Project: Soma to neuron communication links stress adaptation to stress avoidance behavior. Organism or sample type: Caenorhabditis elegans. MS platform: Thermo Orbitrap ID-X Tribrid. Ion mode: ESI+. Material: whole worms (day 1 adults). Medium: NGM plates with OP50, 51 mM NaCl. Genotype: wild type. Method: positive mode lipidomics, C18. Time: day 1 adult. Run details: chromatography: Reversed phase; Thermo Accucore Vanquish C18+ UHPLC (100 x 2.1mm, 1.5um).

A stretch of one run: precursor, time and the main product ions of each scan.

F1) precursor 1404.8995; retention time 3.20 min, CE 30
mz,intensity
1404.8923,100
166.1591,36
184.0734,32
298.2021,30
581.3782,29
423.3230,25
706.5002,21
989.6675,17
548.5571,15
546.5704,15
371.2595,14

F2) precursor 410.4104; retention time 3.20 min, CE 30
mz,intensity
410.4123,100
393.3860,63
322.3109,49
131.9109,24
347.1072,23
321.8056,21
56.9091,20

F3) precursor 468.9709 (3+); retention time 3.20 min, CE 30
mz,intensity
312.7144,100
397.9350,91
202.1070,84
357.5182,77
404.7439,76
690.0479,75
284.1831,72
237.1166,65
165.9670,62

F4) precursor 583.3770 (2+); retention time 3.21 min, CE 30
mz,intensity
583.3775,100
476.8194,37
476.3178,35
216.1231,34
123.1167,23
868.5474,22
284.6845,20
202.1088,18
375.7686,16
334.7281,14
426.2746,13
134.3080,12
704.8356,12
156.4225,11

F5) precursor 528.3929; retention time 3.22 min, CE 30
mz,intensity
184.0731,100
104.1068,68
511.3880,8
528.3932,6
86.0962,5

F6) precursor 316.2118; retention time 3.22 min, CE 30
mz,intensity
74.0601,100
316.2146,72
102.0917,71
298.3103,70
266.7360,49
97.0641,49
75.9344,46
116.1476,45
146.0662,40

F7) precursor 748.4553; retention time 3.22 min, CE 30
mz,intensity
184.0730,100

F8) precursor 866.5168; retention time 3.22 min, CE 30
mz,intensity
184.0731,100

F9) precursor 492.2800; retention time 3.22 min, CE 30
mz,intensity
363.1719,100
346.3301,80
146.9815,71
307.1125,68
58.0883,67
104.0358,63
170.0582,62

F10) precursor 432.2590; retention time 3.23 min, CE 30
mz,intensity
88.1120,100
119.0854,49
86.6560,40
407.9429,37
278.4562,37
429.6484,35

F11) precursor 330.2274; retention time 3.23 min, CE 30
mz,intensity
52.8931,100
98.9494,88
138.4969,84
63.0261,77

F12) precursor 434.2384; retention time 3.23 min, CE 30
mz,intensity
88.1121,100
97.0650,83
319.3170,83
292.0761,75
72.0383,73

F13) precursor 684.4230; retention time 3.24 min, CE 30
mz,intensity
184.0731,100
684.4246,5

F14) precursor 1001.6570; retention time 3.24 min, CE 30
mz,intensity
522.3540,100
184.0733,86
504.3433,17
523.3608,9
691.4771,7
201.2579,7
119.8721,6

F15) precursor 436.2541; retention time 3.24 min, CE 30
mz,intensity
99.0435,100
196.0482,90
201.2091,78
99.8762,73

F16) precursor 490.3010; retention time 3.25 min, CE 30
mz,intensity
88.1120,100
390.4016,82
449.0351,72
52.7474,63

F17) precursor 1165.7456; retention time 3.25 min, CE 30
mz,intensity
1165.7517,100
150.5246,22
307.2404,22
468.7046,21

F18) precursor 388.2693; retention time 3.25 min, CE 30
mz,intensity
88.1121,100
184.0736,75
314.6898,36
95.8538,36
109.0183,36

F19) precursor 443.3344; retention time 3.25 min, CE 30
mz,intensity
443.3329,100
59.0603,12
184.0746,8
258.7968,8
74.9190,7
425.7743,7
65.0118,6

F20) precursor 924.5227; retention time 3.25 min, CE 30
mz,intensity
184.0731,100

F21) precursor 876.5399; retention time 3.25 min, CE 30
mz,intensity
184.0731,100
185.0766,7

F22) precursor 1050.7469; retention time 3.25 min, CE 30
mz,intensity
184.0731,100
522.3558,54
529.3991,47
511.3878,10
504.3468,10
184.0523,5
530.4047,4

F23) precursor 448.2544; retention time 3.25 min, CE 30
mz,intensity
88.1118,100
97.0651,40
67.9038,37
109.0644,35

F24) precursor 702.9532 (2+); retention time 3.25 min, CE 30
mz,intensity
184.0730,100
702.9533,16
169.0875,5
224.0956,5

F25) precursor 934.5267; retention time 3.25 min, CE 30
mz,intensity
184.0730,100
339.2901,11
340.2937,7

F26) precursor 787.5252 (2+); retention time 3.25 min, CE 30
mz,intensity
751.5311,100
787.5272,80
184.0733,73
750.5293,33
184.1697,24
617.9048,16
341.2416,11
188.3262,9
637.4307,9
435.8115,9
726.3168,9
225.7066,8

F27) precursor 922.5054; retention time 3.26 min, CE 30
mz,intensity
184.0732,100

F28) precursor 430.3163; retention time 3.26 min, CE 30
mz,intensity
88.1116,100
153.4948,49
50.3662,45
306.0428,45
55.4506,43
125.4684,41
104.8986,41

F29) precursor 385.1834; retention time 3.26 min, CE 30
mz,intensity
97.0643,100
226.1027,88
95.8749,75
221.1642,68
55.0076,64

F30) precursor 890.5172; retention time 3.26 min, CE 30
mz,intensity
184.0731,100

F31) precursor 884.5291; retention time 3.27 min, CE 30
mz,intensity
184.0732,100

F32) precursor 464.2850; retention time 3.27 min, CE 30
mz,intensity
88.1118,100
110.1055,88
306.2389,83
60.9507,82

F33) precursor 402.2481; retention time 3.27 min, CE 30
mz,intensity
88.1119,100
184.0733,56
112.6633,50
346.2936,49
56.1909,49
285.6537,49
137.1971,48
160.2397,47

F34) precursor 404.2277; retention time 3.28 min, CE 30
mz,intensity
279.8335,100
108.8916,85
111.0800,84
115.9164,81
116.0797,76

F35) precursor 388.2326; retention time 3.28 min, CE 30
mz,intensity
88.1122,100
184.0737,61
315.0619,38
101.0598,33
108.0083,31
361.7277,30

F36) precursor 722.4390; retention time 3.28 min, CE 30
mz,intensity
184.0732,100

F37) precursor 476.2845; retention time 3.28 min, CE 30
mz,intensity
433.2332,100
415.2197,20
59.0606,12
87.9099,11
122.1116,11
99.0448,10
195.0042,10
433.4044,8

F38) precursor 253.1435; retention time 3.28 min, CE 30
mz,intensity
223.0629,100
249.8415,91
116.9429,89
179.8328,87

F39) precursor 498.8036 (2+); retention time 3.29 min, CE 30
mz,intensity
391.7432,100
216.1227,77
284.6830,70
123.1166,50
498.8032,41
392.2448,37
202.1071,28
285.1839,26
699.4047,21
485.2847,19
291.1932,15
184.1329,14
298.2002,11
284.1847,10

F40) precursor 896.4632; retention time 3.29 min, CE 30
mz,intensity
225.1117,100
184.0730,56
395.2061,40
713.4373,19
155.1073,8
99.0802,7
637.3240,6
153.0908,4
467.2295,4
712.4341,4

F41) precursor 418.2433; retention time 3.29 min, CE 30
mz,intensity
88.1121,100
239.5264,59
273.1282,57
61.2291,54
94.9410,54

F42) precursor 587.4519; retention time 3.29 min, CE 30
mz,intensity
529.3994,100
104.1073,84
184.0732,79
348.3842,15
165.9765,15
102.9079,14
95.8683,14

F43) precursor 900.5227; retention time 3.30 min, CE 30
mz,intensity
184.0733,100
184.0524,5

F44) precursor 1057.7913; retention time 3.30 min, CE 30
mz,intensity
529.3989,100
184.0732,95
511.3884,21
530.4011,8

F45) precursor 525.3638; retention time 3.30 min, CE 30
mz,intensity
184.0730,100
104.1066,77
186.0788,49
185.0763,45
525.3611,35
105.1102,32
106.1121,11
507.3577,11
102.0902,9

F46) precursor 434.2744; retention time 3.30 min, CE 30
mz,intensity
88.1119,100
91.1567,47
123.0805,44
143.6262,43
58.8448,40
95.6502,40

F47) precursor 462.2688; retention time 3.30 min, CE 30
mz,intensity
88.1121,100
123.0796,60
181.2313,55

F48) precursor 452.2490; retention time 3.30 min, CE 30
mz,intensity
85.0283,100
184.0744,79
89.0596,76
60.0291,49

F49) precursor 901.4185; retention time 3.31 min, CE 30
mz,intensity
184.0732,100
901.4178,29
185.0778,5
104.1069,4

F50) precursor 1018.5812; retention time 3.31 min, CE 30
mz,intensity
298.2010,100
184.0737,87
166.1587,69
975.7538,50

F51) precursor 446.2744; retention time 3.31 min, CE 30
mz,intensity
88.1120,100
184.0726,80
224.3890,56
292.7627,56
121.3067,55
72.3737,54
275.4124,51

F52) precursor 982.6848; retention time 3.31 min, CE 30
mz,intensity
184.0733,100
104.1069,88
529.4002,78
511.3966,17
781.9611,13
179.1289,12

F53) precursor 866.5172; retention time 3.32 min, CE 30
mz,intensity
184.0730,100

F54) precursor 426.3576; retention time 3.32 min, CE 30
mz,intensity
426.3620,100
85.0285,72
88.1119,39
400.4503,24
357.3578,23

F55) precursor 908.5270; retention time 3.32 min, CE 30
mz,intensity
184.0733,100
581.3788,4
104.1067,4

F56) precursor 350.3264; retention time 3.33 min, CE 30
mz,intensity
151.0963,100
89.0596,64
57.0697,55
71.0856,48
184.0730,43
85.1010,38
97.0649,31
99.1171,29

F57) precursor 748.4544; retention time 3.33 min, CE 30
mz,intensity
184.0732,100
86.0965,4

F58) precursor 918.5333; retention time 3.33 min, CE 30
mz,intensity
184.0731,100

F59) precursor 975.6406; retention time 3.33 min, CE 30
mz,intensity
184.0731,100
104.1070,64
522.3525,60
269.3999,31

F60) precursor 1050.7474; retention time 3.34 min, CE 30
mz,intensity
184.0732,100
522.3538,57
529.3958,45
504.3415,12
127.1494,8
185.2172,7
